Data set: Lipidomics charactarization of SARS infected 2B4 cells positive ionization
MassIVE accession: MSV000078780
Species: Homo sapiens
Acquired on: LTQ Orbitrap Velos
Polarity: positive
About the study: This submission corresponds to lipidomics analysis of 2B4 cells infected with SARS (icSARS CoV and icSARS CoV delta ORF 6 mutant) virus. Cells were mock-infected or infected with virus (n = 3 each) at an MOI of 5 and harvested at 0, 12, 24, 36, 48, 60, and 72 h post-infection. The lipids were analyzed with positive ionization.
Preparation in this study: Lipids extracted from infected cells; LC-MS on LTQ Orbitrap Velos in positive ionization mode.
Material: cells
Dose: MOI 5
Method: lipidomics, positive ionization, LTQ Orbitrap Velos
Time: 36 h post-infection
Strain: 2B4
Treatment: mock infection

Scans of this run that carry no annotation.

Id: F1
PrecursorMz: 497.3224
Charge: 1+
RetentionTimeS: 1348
mass: [479.3309, 442.2132, 441.2139, 381.2111, 309.1336, 185.0768, 184.0722, 104.1064]
i: [8, 6, 100, 11, 5, 10, 41, 17]

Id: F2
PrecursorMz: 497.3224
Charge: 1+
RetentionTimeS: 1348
mass: [480.3323, 479.2711, 461.1500, 451.3162, 442.1637, 441.2337, 381.1824, 367.2687, 342.4076, 184.0698]
i: [12, 91, 8, 10, 13, 100, 6, 6, 7, 7]

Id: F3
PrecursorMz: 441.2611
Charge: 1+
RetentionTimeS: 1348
mass: [441.2577, 385.1914, 329.1318]
i: [13, 100, 12]

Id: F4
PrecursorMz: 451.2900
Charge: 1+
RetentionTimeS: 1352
mass: [451.2875, 415.3156, 397.3044, 381.2134, 351.2038, 345.2386, 315.2272, 281.1248]
i: [29, 100, 5, 14, 28, 18, 30, 6]

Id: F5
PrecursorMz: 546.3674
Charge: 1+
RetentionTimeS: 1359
mass: [529.3795, 528.4224, 487.3645, 249.0787, 177.0288]
i: [100, 12, 5, 11, 6]

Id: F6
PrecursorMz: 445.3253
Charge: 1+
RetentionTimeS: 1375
mass: [445.3241, 429.0807, 427.2995, 415.3130, 389.2231, 345.2213]
i: [39, 6, 21, 12, 16, 100]

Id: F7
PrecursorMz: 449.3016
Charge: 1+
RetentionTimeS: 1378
mass: [449.3061, 433.1420, 432.2804, 431.3197, 430.5089, 421.2946, 419.2360, 413.2920, 407.2463, 405.3467, 394.2366, 393.2006, 392.2673, 379.1576, 375.2684, 365.2200, 343.2319, 337.1964, 299.2582, 245.1339, 239.1030, 177.0388, 139.0165, 133.0023]
i: [100, 3, 10, 20, 3, 11, 12, 20, 5, 3, 4, 61, 9, 7, 3, 4, 6, 6, 9, 3, 20, 5, 3, 8]

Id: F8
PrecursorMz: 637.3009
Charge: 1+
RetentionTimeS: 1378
mass: [637.3017, 581.2399, 525.1761, 513.1859, 478.9813, 449.1442, 321.9379, 309.8612, 258.7430, 184.0719]
i: [100, 40, 14, 3, 2, 7, 4, 3, 3, 4]

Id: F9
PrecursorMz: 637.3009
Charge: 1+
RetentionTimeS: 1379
mass: [629.0622, 582.2228, 581.2344]
i: [9, 14, 100]

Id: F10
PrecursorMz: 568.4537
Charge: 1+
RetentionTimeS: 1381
mass: [550.4343, 358.1809, 281.1098, 195.0481]
i: [7, 100, 35, 20]

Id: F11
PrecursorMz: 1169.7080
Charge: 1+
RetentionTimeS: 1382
mass: [1152.6313, 1151.6722, 878.7076, 860.6832, 716.5244, 698.5374, 536.5336, 518.4843, 303.3023, 302.3050]
i: [12, 100, 8, 21, 13, 28, 22, 8, 5, 10]

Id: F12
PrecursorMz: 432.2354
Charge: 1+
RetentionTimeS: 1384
mass: [415.1851, 414.2880, 413.3972, 386.3383, 385.3316, 376.1966, 375.2215, 362.0489, 361.2029, 344.9659, 343.9816, 342.9825, 341.9691, 322.9268, 320.8897, 317.1958, 172.0632, 171.0670]
i: [32, 24, 6, 7, 6, 12, 8, 6, 7, 9, 100, 39, 21, 9, 11, 5, 15, 19]

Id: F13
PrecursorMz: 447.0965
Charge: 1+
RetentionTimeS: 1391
mass: [416.3188, 391.2373, 390.2253, 347.2444, 346.2409, 345.2378, 335.1750, 321.1597, 265.0971, 135.0797]
i: [6, 100, 4, 5, 54, 15, 19, 31, 15, 5]

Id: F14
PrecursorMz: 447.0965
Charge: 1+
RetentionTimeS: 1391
mass: [431.1239, 429.2494, 428.3972, 391.2119, 346.1859]
i: [4, 13, 5, 100, 10]

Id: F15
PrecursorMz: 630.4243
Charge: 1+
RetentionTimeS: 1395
mass: [613.4240, 574.3809, 557.3525, 460.0303, 459.2713, 403.2093, 347.1546, 172.0616, 155.0195]
i: [38, 9, 5, 4, 100, 49, 9, 30, 6]

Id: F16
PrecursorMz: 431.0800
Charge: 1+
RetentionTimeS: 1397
mass: [413.2750, 375.1952, 361.0187, 342.9818, 341.9875, 340.9956, 171.0862]
i: [5, 5, 7, 100, 22, 18, 13]

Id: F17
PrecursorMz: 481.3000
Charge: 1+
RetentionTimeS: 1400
mass: [463.3192, 451.2972, 445.3061, 425.2510, 381.1924]
i: [27, 14, 20, 31, 100]

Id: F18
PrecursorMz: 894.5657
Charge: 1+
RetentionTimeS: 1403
mass: [859.5663, 821.3209, 803.5842, 765.3801, 747.4214, 709.3029, 691.3561, 653.2760, 597.2642, 543.3297]
i: [6, 8, 8, 86, 23, 100, 11, 43, 8, 6]

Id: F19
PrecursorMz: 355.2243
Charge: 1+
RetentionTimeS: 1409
mass: [340.1772, 337.2404, 327.1879, 319.2152, 313.3020, 311.2295, 309.2184, 299.1409, 298.2057, 297.1737, 285.0791, 283.3231, 282.2738, 281.2134, 271.2439, 268.0086, 266.8347, 265.2484, 264.2751, 243.2039, 239.1961]
i: [7, 44, 24, 8, 4, 8, 10, 100, 6, 5, 5, 11, 6, 7, 5, 5, 37, 15, 4, 6, 24]

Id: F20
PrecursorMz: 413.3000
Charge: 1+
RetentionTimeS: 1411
mass: [413.3012, 357.2401, 339.2297, 301.1781, 283.1679, 273.1834, 271.1677, 245.1522, 167.1421]
i: [25, 100, 4, 43, 6, 5, 8, 33, 50]

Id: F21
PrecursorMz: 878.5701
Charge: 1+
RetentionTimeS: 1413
mass: [861.5873, 860.5942, 843.5814, 805.4384, 787.4739, 749.3877, 731.4235, 693.3174, 675.4233, 637.2790, 527.3052]
i: [5, 8, 8, 13, 11, 100, 37, 45, 8, 10, 11]

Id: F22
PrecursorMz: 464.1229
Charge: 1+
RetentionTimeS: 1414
mass: [427.3149, 408.1995, 407.1953, 352.1366, 351.1337, 348.1780, 347.1747, 330.1677, 298.3085, 292.1164, 291.1118, 177.0900]
i: [6, 31, 7, 7, 4, 11, 4, 5, 5, 6, 6, 100]

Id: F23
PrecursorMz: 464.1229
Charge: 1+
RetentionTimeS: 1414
mass: [446.3409, 445.4146, 408.1771, 407.1893, 177.0471]
i: [15, 9, 100, 45, 25]

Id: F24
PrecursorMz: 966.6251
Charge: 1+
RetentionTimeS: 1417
mass: [949.5626, 948.6275, 931.5712, 893.5387, 875.5289, 837.4747, 819.4841]
i: [9, 5, 25, 82, 51, 100, 35]

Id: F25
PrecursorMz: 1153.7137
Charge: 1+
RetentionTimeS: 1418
mass: [1136.4285, 1135.4878, 1127.7068, 1118.7489, 1117.8688, 1114.8254, 1107.6044, 1100.7489, 1097.4633, 1081.1118, 1071.1339, 1067.7881, 1062.6714, 978.6301, 972.5427, 888.4458, 886.4791, 862.8713, 860.6496, 846.7069, 749.1686, 700.5499, 699.4475, 696.5915, 672.2712, 541.3854, 531.3009, 520.7132]
i: [32, 100, 29, 24, 35, 24, 27, 24, 20, 21, 25, 22, 34, 25, 26, 62, 18, 57, 19, 25, 20, 35, 18, 20, 19, 18, 19, 30]

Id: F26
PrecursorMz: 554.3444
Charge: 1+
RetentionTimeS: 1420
mass: [537.3436, 536.5180, 510.4187, 498.3209, 413.2439, 372.2175, 344.1668, 304.2508, 295.1220, 270.2524, 267.0436, 211.0434, 183.0779]
i: [100, 23, 4, 12, 6, 9, 16, 13, 62, 20, 7, 11, 5]

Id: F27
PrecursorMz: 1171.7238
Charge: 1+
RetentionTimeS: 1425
mass: [1154.9404, 1153.9303, 1153.2432, 1141.8738, 1136.7721, 1136.0989, 1119.1514, 1083.5583, 1066.7145, 1034.5879, 1024.5846, 1017.4199, 1015.8123, 1001.7607, 998.7645, 937.7462, 887.7811, 880.6976, 870.7139, 856.1588, 851.7693, 824.6442, 792.4978, 718.6119, 611.5888, 556.5731, 538.5178, 300.3267]
i: [40, 92, 10, 8, 27, 19, 10, 7, 5, 6, 6, 7, 7, 9, 6, 11, 9, 38, 7, 9, 6, 10, 8, 54, 9, 100, 20, 6]

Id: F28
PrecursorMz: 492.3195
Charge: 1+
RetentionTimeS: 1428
mass: [475.2927, 474.3262, 436.2414, 338.3047]
i: [19, 100, 10, 31]

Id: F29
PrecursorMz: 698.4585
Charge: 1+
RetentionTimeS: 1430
mass: [681.4535, 680.6066, 663.4265, 625.3732, 607.3525, 600.6159, 569.3627, 536.4725, 518.5684]
i: [53, 17, 11, 100, 10, 7, 8, 11, 25]

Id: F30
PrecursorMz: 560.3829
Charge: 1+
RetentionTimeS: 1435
mass: [551.5422, 543.3752, 542.3619, 525.3948, 524.4202, 514.4409, 504.2197, 486.3387, 471.2241, 419.3203, 417.2687, 235.0598, 177.1258]
i: [7, 77, 100, 10, 6, 5, 32, 7, 5, 15, 7, 4, 10]
